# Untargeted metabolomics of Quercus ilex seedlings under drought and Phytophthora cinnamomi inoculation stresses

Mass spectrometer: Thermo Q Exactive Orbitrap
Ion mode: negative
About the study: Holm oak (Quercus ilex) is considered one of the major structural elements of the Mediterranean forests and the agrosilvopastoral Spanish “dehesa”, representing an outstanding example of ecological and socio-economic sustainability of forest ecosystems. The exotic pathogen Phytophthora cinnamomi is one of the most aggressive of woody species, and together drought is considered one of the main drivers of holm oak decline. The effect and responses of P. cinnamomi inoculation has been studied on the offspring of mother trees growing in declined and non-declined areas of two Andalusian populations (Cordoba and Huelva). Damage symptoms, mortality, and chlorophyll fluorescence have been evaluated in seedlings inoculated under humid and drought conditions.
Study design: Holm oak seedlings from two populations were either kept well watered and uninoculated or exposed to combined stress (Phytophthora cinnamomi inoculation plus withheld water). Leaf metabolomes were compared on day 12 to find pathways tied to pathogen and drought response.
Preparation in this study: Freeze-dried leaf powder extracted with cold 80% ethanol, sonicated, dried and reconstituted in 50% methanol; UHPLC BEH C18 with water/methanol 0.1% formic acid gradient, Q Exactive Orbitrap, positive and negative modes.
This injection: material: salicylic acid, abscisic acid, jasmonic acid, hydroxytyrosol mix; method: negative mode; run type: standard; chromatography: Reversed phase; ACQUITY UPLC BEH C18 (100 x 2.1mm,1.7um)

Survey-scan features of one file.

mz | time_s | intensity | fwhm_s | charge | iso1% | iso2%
140.9858 | 606 | 8.5e4 | 10 | - | - | -
113.0251 | 606 | 3.9e5 | 19 | - | - | -
478.8471 | 606 | 1.4e5 | 53 | - | - | -
469.9125 | 606 | 8.2e4 | 8 | - | - | -
380.9224 | 607 | 9.2e4 | 9 | - | - | -
400.8560 | 607 | 8.7e4 | 11 | - | - | -
112.9460 | 608 | 3.4e5 | 22 | - | - | -
410.8595 | 608 | 2.0e5 | 54 | - | - | -
295.2272 | 608 | 1.7e5 | 9 | - | - | -
402.8950 | 608 | 1.4e5 | 41 | - | - | -
210.9160 | 608 | 1.3e5 | 24 | - | - | -
882.7765 | 608 | 9.9e4 | 12 | - | - | -
259.9331 | 608 | 9.4e4 | 22 | - | - | -
594.8123 | 608 | 8.8e4 | 8 | - | - | -
542.8392 | 609 | 1.7e5 | 6 | - | - | -
400.9087 | 609 | 1.4e5 | 3 | - | - | -
286.8638 | 609 | 1.2e5 | 7 | - | - | -
401.9248 | 609 | 8.5e4 | 27 | - | - | -
323.1681 | 610 | 5.3e5 | 21 | - | - | -
227.9816 | 610 | 1.2e5 | 37 | - | - | -
312.9350 | 610 | 1.1e5 | 28 | - | - | -
374.8550 | 610 | 9.3e4 | 13 | - | - | -
318.8900 | 610 | 9.3e4 | 7 | - | - | -
314.8819 | 610 | 9.2e4 | 15 | - | - | -
159.9818 | 610 | 8.8e4 | 8 | - | - | -
188.9328 | 610 | 8.5e4 | 13 | - | - | -
112.4119 | 610 | 8.4e4 | 7 | - | - | -
297.2430 | 611 | 3.6e5 | 11 | - | - | -
129.0191 | 611 | 1.2e5 | 7 | - | - | -
472.8300 | 611 | 1.2e5 | 8 | - | - | -
734.8275 | 611 | 1.0e5 | 6 | - | - | -
150.9475 | 611 | 1.0e5 | 9 | - | - | -
234.9113 | 611 | 1.0e5 | 18 | - | - | -
582.8290 | 611 | 9.4e4 | 27 | - | - | -
142.9960 | 611 | 8.4e4 | 10 | - | - | -
277.1837 | 612 | 3.7e5 | 6 | - | - | -
249.0830 | 612 | 1.6e5 | 6 | - | - | -
391.9043 | 612 | 9.4e4 | 17 | - | - | -
346.8857 | 612 | 8.1e4 | 19 | - | - | -
848.8129 | 612 | 7.8e4 | 8 | - | - | -
210.8837 | 613 | 7.7e5 | 3 | - | - | -
212.8815 | 613 | 4.9e5 | 3 | - | - | -
146.9275 | 613 | 8.3e4 | 4 | - | - | -
377.1607 | 614 | 8.7e5 | 4 | - | - | -
468.8962 | 614 | 1.4e5 | 13 | - | - | -
132.9596 | 614 | 7.9e4 | 10 | - | - | -
99.9256 | 615 | 1.0e6 | 6 | - | - | -
248.5812 | 615 | 7.1e5 | 29 | - | - | -
455.1417 | 615 | 4.1e5 | 13 | - | - | -
325.1999 | 615 | 3.4e5 | 12 | - | - | -
423.1606 | 615 | 2.8e5 | 12 | - | - | -
197.0269 | 615 | 2.7e5 | 13 | - | - | -
530.1489 | 615 | 2.2e5 | 13 | - | - | -
464.8780 | 615 | 2.4e5 | 156 | - | - | -
665.1207 | 615 | 2.2e5 | 14 | - | - | -
313.2379 | 615 | 1.1e5 | 10 | - | - | -
180.9645 | 615 | 1.1e5 | 15 | - | - | -
795.0785 | 615 | 8.5e4 | 5 | - | - | -
249.0772 | 616 | 2.4e5 | 23 | - | - | -
136.8914 | 616 | 1.8e5 | 77 | - | - | -
145.0504 | 616 | 8.4e4 | 4 | - | - | -
250.9024 | 617 | 7.8e4 | 6 | - | - | -
185.9158 | 617 | 7.8e4 | 4 | - | - | -
529.1456 | 618 | 9.3e5 | 13 | - | - | -
761.3895 | 618 | 5.7e5 | 2 | - | - | -
367.2457 | 618 | 4.9e5 | 3 | - | - | -
445.1428 | 618 | 4.6e5 | 13 | - | - | -
597.1331 | 618 | 4.4e5 | 14 | 1 | 28 | -
513.1299 | 618 | 2.9e5 | 12 | - | - | -
523.1285 | 618 | 2.8e5 | 15 | - | - | -
100.9369 | 618 | 1.8e5 | 19 | - | - | -
81.2976 | 618 | 1.4e5 | 13 | - | - | -
733.1077 | 618 | 1.4e5 | 11 | - | - | -
670.3035 | 618 | 1.3e5 | 13 | - | - | -
112.9545 | 618 | 1.0e5 | 7 | - | - | -
310.8793 | 618 | 7.9e4 | 11 | - | - | -
279.1632 | 619 | 5.9e5 | 3 | - | - | -
204.0299 | 619 | 4.4e5 | 99 | - | - | -
591.1163 | 619 | 2.4e5 | 13 | - | - | -
581.1174 | 619 | 2.1e5 | 14 | - | - | -
383.1423 | 619 | 1.6e5 | 15 | - | - | -
583.1180 | 619 | 1.6e5 | 5 | - | - | -
659.1037 | 619 | 1.6e5 | 11 | - | - | -
134.8750 | 619 | 1.1e5 | 14 | - | - | -
136.8718 | 619 | 1.0e5 | 44 | - | - | -
801.0955 | 619 | 1.0e5 | 10 | - | - | -
275.9544 | 619 | 9.2e4 | 14 | - | - | -
134.8944 | 619 | 4.9e5 | 85 | - | - | -
91.4598 | 619 | 2.5e5 | 5 | - | - | -
515.1296 | 619 | 2.1e5 | 10 | - | - | -
117.0192 | 619 | 1.7e5 | 83 | - | - | -
337.1838 | 619 | 1.4e5 | 24 | - | - | -
239.0771 | 619 | 1.0e5 | 19 | - | - | -
280.8978 | 620 | 5.3e5 | 60 | - | - | -
447.1429 | 620 | 4.4e5 | 7 | - | - | -
119.9075 | 620 | 1.7e5 | 60 | - | - | -
129.9361 | 621 | 8.8e5 | 77 | - | - | -
157.0115 | 621 | 1.4e5 | 75 | - | - | -
146.9007 | 621 | 1.3e5 | 17 | - | - | -
164.9984 | 621 | 9.6e4 | 13 | - | - | -
